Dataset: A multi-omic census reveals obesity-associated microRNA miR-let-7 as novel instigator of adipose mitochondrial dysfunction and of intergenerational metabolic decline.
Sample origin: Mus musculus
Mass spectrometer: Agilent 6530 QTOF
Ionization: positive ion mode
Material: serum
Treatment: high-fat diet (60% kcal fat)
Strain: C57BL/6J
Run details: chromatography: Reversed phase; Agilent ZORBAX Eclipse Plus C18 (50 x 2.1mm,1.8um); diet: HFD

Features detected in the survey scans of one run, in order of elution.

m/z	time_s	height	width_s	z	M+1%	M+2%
595.380	454	1.8e3	3	-	-	-
145.985	454	1.7e3	13	-	-	-
455.305	454	1.2e3	17	-	-	-
551.354	454	2.1e3	3	1	39	-
147.982	454	8.5e2	9	-	-	-
567.321	454	8.1e2	2	-	-	-
611.347	454	7.7e2	4	-	-	-
860.595	455	2.2e3	3	-	-	-
551.349	455	2.2e3	3	1	36	-
434.329	455	1.7e3	9	-	-	-
145.983	455	1.4e3	14	-	-	-
923.001	455	1.1e3	5	-	-	-
430.911	455	7.6e2	13	-	-	-
256.297	455	3.9e3	15	-	-	-
414.316	455	3.3e3	4	-	-	-
227.124	455	1.9e3	4	-	-	-
422.317	455	1.7e3	4	-	-	-
501.157	455	8.4e2	3	-	-	-
502.370	455	4.1e3	3	1	34	-
507.326	455	2.8e3	4	1	36	-
463.298	456	3.7e3	3	-	-	-
375.246	456	3.2e3	4	-	-	-
370.291	456	2.8e3	3	1	39	-
417.295	456	1.6e3	9	-	-	-
352.335	456	1.0e3	26	-	-	-
424.355	456	7.5e2	6	-	-	-
458.342	456	3.9e3	4	-	-	-
271.153	456	8.4e2	11	-	-	-
435.328	456	7.3e2	5	-	-	-
385.288	456	7.9e2	4	-	-	-
399.204	457	7.0e2	3	-	-	-
227.126	457	1.6e3	4	-	-	-
65.017	457	8.3e2	2	-	-	-
217.102	458	1.2e3	5	-	-	-
323.123	458	1.2e3	4	-	-	-
685.425	458	7.6e2	9	-	-	-
429.307	458	7.4e2	3	-	-	-
80.945	458	7.1e2	3	-	-	-
860.606	458	2.3e3	14	1	42	-
145.076	458	1.2e3	2	-	-	-
229.273	458	8.3e2	5	-	-	-
501.168	458	7.2e2	3	-	-	-
943.993	458	1.3e3	4	-	-	-
509.281	458	7.5e2	3	-	-	-
457.275	459	3.8e3	2	-	-	-
293.173	459	3.5e3	7	1	25	-
216.920	459	8.9e2	8	-	-	-
124.089	459	8.6e2	2	-	-	-
811.567	459	7.6e2	4	-	-	-
226.952	459	1.9e3	3	-	-	-
546.402	459	1.1e3	2	-	-	-
441.528	459	9.5e2	2	-	-	-
391.283	459	9.3e2	4	-	-	-
459.274	459	8.3e2	3	-	-	-
121.139	459	1.1e3	2	-	-	-
399.218	459	1.1e3	2	-	-	-
385.290	459	8.7e2	3	-	-	-
217.107	460	1.2e3	3	-	-	-
158.963	460	1.1e3	19	-	-	-
480.235	460	1.0e3	15	-	-	-
167.034	460	9.4e2	7	-	-	-
800.491	460	1.0e3	3	1	53	-
756.458	460	8.0e2	5	-	-	-
107.967	460	6.9e2	5	-	-	-
900.441	461	4.1e3	2	-	-	-
915.410	461	3.2e3	7	1	50	-
327.382	461	2.9e3	2	-	-	-
546.395	461	8.6e2	3	-	-	-
399.209	461	1.3e3	3	-	-	-
229.269	461	9.2e2	7	-	-	-
896.475	461	8.1e2	2	-	-	-
406.202	461	1.6e3	8	-	-	-
339.269	461	7.7e2	5	-	-	-
997.688	461	7.6e2	12	-	-	-
522.590	461	7.1e2	8	1	56	-
293.172	462	3.8e3	10	1	23	-
114.068	462	9.6e2	7	-	-	-
405.292	462	8.1e2	6	-	-	-
457.268	462	4.2e3	10	1	29	20
859.599	462	4.1e3	36	1	60	-
276.165	462	1.0e3	1	-	-	-
922.999	462	1.1e3	6	-	-	-
391.278	463	8.6e2	4	-	-	-
443.305	463	2.2e3	11	-	-	-
257.302	463	9.5e2	8	-	-	-
522.596	463	8.0e2	6	-	-	-
915.400	464	3.6e3	3	-	-	-
422.324	464	1.6e3	6	-	-	-
458.278	464	1.2e3	2	-	-	-
399.218	464	9.1e2	4	-	-	-
304.294	464	7.6e2	6	-	-	-
663.447	464	1.1e3	24	-	-	-
59.063	464	9.8e2	2	-	-	-
340.353	464	1.6e3	3	-	-	-
917.406	464	1.1e3	7	-	-	-
328.378	464	6.9e2	3	-	-	-
485.183	465	1.2e3	4	-	-	-
145.079	465	1.1e3	3	-	-	-
360.339	466	7.5e2	2	-	-	-
256.297	466	4.0e3	18	-	-	-
